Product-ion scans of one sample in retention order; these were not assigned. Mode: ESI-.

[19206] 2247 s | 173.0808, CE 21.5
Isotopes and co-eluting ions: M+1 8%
ions = [(59.0123, 0.08), (76.9576, 0.10), (104.9525, 0.06), (111.0800, 0.48), (112.9844, 0.11), (156.8937, 0.06), (173.0809, 1.00)]

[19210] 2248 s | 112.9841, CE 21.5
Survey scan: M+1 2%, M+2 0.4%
ions = [(68.9942, 1.00), (112.9841, 0.11)]

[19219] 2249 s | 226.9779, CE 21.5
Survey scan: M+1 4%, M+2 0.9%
ions = [(68.9941, 0.08), (112.9841, 1.00)]

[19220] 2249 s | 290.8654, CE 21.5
ions = [(164.8880, 0.10), (258.8754, 1.00)]

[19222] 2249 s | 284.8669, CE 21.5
ions = [(70.9637, 0.06), (112.9841, 0.17), (158.8888, 0.09), (252.8768, 1.00)]

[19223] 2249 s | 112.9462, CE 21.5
ions = [(68.9942, 1.00)]

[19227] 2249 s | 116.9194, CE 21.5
ions = [(73.0279, 0.13), (99.9242, 1.00), (100.9242, 0.10)]

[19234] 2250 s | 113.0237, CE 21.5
ions = [(68.9942, 1.00)]

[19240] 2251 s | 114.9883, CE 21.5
ions = [(52.9994, 0.04), (68.9941, 1.00), (97.9294, 0.13), (99.9241, 0.48), (114.9884, 0.13)]

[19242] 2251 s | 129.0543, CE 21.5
ions = [(57.3945, 0.28), (71.2276, 1.00), (71.2317, 0.80), (82.0590, 0.29), (85.0279, 0.78)]

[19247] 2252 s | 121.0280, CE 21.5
ions = [(59.9192, 0.04), (87.9386, 0.03), (91.9991, 0.03), (94.0280, 0.03), (121.0281, 1.00)]

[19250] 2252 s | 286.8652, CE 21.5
ions = [(112.9842, 0.07), (160.8875, 0.11), (254.8753, 1.00)]

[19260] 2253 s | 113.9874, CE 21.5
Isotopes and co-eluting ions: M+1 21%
ions = [(57.0329, 0.05), (59.0485, 0.05), (68.9942, 1.00), (69.9975, 0.88), (113.9874, 0.19)]

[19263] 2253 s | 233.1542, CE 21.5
ions = [(83.0487, 0.04), (112.9842, 0.06), (138.9987, 0.22), (157.8842, 0.11), (158.8926, 0.07), (159.8929, 0.14), (188.9421, 0.05), (200.9392, 0.43), (201.9402, 0.38), (233.1543, 1.00)]

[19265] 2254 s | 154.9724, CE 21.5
ions = [(58.9899, 0.10), (60.9856, 0.21), (68.9941, 0.18), (112.9841, 1.00)]

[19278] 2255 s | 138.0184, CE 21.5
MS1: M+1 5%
ions = [(51.9833, 0.03), (54.0709, 0.03), (70.9185, 0.15), (70.9227, 0.05), (87.0364, 0.03), (108.0200, 0.07), (138.0182, 1.00)]

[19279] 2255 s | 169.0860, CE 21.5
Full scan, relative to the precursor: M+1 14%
ions = [(59.0223, 0.04), (71.0486, 0.08), (125.0601, 0.04), (125.0958, 1.00), (169.0858, 0.32)]

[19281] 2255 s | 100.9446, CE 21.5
ions = [(99.9242, 0.29), (100.9245, 0.49), (100.9321, 0.89), (100.9446, 1.00)]

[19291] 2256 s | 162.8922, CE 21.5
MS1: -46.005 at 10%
ions = [(70.9437, 0.10), (101.9223, 0.03), (118.9910, 0.04), (119.0486, 0.02), (162.8923, 1.00)]

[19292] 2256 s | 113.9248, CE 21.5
ions = [(59.0486, 0.04), (68.9942, 1.00), (69.9975, 0.85), (113.9248, 0.16)]

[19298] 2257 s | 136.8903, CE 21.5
ions = [(53.0208, 0.05), (64.9363, 0.04), (93.0329, 0.18), (93.0443, 0.12), (131.8419, 0.05), (136.8904, 1.00)]

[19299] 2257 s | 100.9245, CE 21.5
ions = [(65.0025, 0.05), (100.9244, 1.00)]

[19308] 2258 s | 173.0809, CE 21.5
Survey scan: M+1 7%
ions = [(59.0121, 0.09), (76.9574, 0.07), (78.9530, 0.06), (111.0800, 0.50), (112.9841, 0.15), (156.8932, 0.09), (173.0808, 1.00)]

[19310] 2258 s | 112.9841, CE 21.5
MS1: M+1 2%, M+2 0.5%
ions = [(68.9942, 1.00), (112.9841, 0.11)]

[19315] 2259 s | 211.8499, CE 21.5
ions = [(118.9221, 0.15), (179.8583, 1.00), (180.8580, 0.42), (211.8484, 0.16)]

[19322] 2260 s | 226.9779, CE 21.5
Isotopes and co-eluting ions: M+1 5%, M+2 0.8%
ions = [(68.9942, 0.07), (112.9841, 1.00)]

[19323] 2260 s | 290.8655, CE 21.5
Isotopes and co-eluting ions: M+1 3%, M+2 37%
ions = [(164.8878, 0.09), (258.8755, 1.00)]

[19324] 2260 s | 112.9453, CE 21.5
ions = [(68.9942, 1.00)]

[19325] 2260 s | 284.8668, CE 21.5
ions = [(112.9842, 0.19), (158.8892, 0.12), (252.8768, 1.00)]

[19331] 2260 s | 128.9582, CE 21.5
ions = [(85.0278, 1.00), (100.9347, 0.53), (101.0226, 0.59)]

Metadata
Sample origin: Solanum lycopersicum
Acquired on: Thermo Q Exactive Plus Orbitrap
Study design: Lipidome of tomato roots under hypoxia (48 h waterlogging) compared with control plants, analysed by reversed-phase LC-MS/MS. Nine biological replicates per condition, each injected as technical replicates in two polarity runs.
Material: roots
Extract: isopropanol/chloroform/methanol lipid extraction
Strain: Moneymaker
Treatment: control (no waterlogging)
Method: C30 reversed phase, negative mode
Dataset: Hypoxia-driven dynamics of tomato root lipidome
